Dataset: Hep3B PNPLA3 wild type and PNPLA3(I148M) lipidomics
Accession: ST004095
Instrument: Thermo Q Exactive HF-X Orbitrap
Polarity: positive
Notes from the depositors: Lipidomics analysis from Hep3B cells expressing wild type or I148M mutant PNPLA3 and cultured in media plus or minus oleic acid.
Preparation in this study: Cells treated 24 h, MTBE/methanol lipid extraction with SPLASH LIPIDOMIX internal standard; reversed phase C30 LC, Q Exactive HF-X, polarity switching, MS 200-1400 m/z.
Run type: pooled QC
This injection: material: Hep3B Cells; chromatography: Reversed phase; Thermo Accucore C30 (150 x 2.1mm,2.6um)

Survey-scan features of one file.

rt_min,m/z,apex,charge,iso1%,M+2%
10.84,1462.0821,1.8e6,1,63,-
10.86,722.5529,3.7e6,1,52,-
10.86,702.0742,2.1e6,-,-,-
10.86,1489.1010,1.8e6,-,-,-
10.86,998.2880,9.3e5,-,-,-
10.89,526.4308,1.4e6,-,-,-
10.89,706.8932,1.3e6,-,-,-
10.89,723.6001,1.3e6,-,-,-
10.90,786.5020,5.3e6,1,44,-
10.90,770.5077,3.0e6,1,64,-
10.90,1596.1012,2.8e6,1,93,69
10.90,1570.0835,2.6e6,1,84,66
10.90,770.7359,1.8e6,-,-,-
10.92,682.5604,7.4e6,1,41,-
10.92,601.5190,1.8e6,-,-,-
10.92,1547.0867,1.5e6,-,-,-
10.93,610.1841,4.8e6,1,42,53
10.93,520.5090,3.8e6,1,40,-
10.95,737.5653,9.3e5,-,-,-
10.96,214.4478,3.7e6,-,-,-
10.96,820.5862,3.3e6,1,63,-
10.96,664.4920,3.1e6,1,59,-
10.96,729.5535,1.3e6,-,-,-
10.96,1546.0812,1.3e6,-,-,-
10.99,1544.0644,1.3e6,-,-,-
11.00,732.1919,3.2e6,2,90,-
11.00,812.5187,3.0e6,-,-,-
11.02,739.3976,4.2e6,-,-,-
11.02,727.7847,4.0e6,-,-,-
11.02,1486.0766,1.7e6,-,-,-
11.03,1548.0994,6.1e6,1,108,52
11.03,732.4314,3.9e6,2,62,-
11.03,904.5899,2.5e6,-,-,-
11.03,722.5102,1.5e6,-,-,-
11.05,732.6526,5.6e6,-,-,-
11.05,911.5652,3.3e6,1,62,-
11.05,732.7178,2.8e6,-,-,-
11.05,732.4113,2.5e6,-,-,-
11.05,732.8998,2.1e6,-,-,-
11.05,1643.1075,2.1e6,-,-,-
11.05,302.7931,1.5e6,-,-,-
11.06,884.6152,3.7e6,1,43,-
11.06,1488.0968,3.2e6,1,82,-
11.06,797.5862,2.3e6,-,-,-
11.06,678.5442,2.3e6,-,-,-
11.08,214.4443,4.3e6,-,-,-
11.08,733.1934,1.5e6,-,-,-
11.09,732.6741,3.4e6,-,-,-
11.11,777.2027,2.0e6,-,-,-
11.12,783.6402,2.6e6,-,-,-
11.12,790.0213,1.9e6,-,-,-
11.12,778.5371,1.9e6,-,-,-
11.12,782.1639,1.6e6,-,-,-
11.12,302.7903,1.5e6,-,-,-
11.14,804.5502,7.7e6,1,51,-
11.14,854.5750,5.1e6,-,-,-
11.14,855.5757,4.9e6,-,-,-
11.14,752.5247,4.4e6,1,65,-
11.14,1543.1418,3.7e6,-,-,-
11.15,577.5194,7.6e6,1,45,-
11.15,1493.1228,4.1e6,-,-,-
11.16,1590.1477,5.2e6,1,87,70
11.16,789.0081,3.6e6,-,-,-
11.16,776.2078,3.6e6,-,-,-
11.18,1422.0523,6.6e6,1,80,50
11.19,549.4870,7.2e6,1,46,-
11.19,1448.0679,5.4e6,1,86,46
11.19,736.5114,1.9e6,-,-,-
11.21,862.5579,2.8e6,-,-,-
11.21,717.5873,1.5e6,-,-,-
11.22,830.5680,4.4e6,1,60,-
11.22,652.5389,3.1e6,-,-,-
11.22,1616.1598,2.2e6,-,-,-
11.22,339.2892,1.7e6,-,-,-
11.24,1595.1088,3.5e6,1,81,-
11.24,1594.1058,2.1e6,-,-,-
11.24,792.5885,1.3e6,-,-,-
11.25,808.6548,3.6e6,-,-,-
11.25,1570.0926,1.6e6,-,-,-
11.27,651.5344,4.5e6,-,-,-
11.28,1548.1011,6.1e6,1,104,-
11.28,842.5684,4.5e6,1,57,-
11.28,1576.0538,4.2e6,1,106,54
11.28,1593.1598,1.3e6,-,-,-
11.28,734.6664,1.2e6,-,-,-
11.28,202.1427,1.2e6,-,-,-
11.30,1603.0775,3.7e6,1,99,-
11.30,506.4934,2.1e6,-,-,-
11.30,524.5031,1.8e6,-,-,-
11.31,1456.0373,6.1e6,1,82,37
11.31,1521.0841,2.3e6,-,-,-
11.33,1502.0345,2.1e6,1,103,-
11.33,1430.0204,1.8e6,1,90,-
11.34,1574.1144,2.8e6,1,112,-
11.34,765.5340,1.6e6,-,-,-
11.34,783.6149,1.4e6,-,-,-
11.35,551.5031,4.1e6,-,-,-
11.35,788.5162,2.8e6,-,-,-
11.35,722.5600,2.7e6,-,-,-
11.35,1602.0731,1.8e6,-,-,-
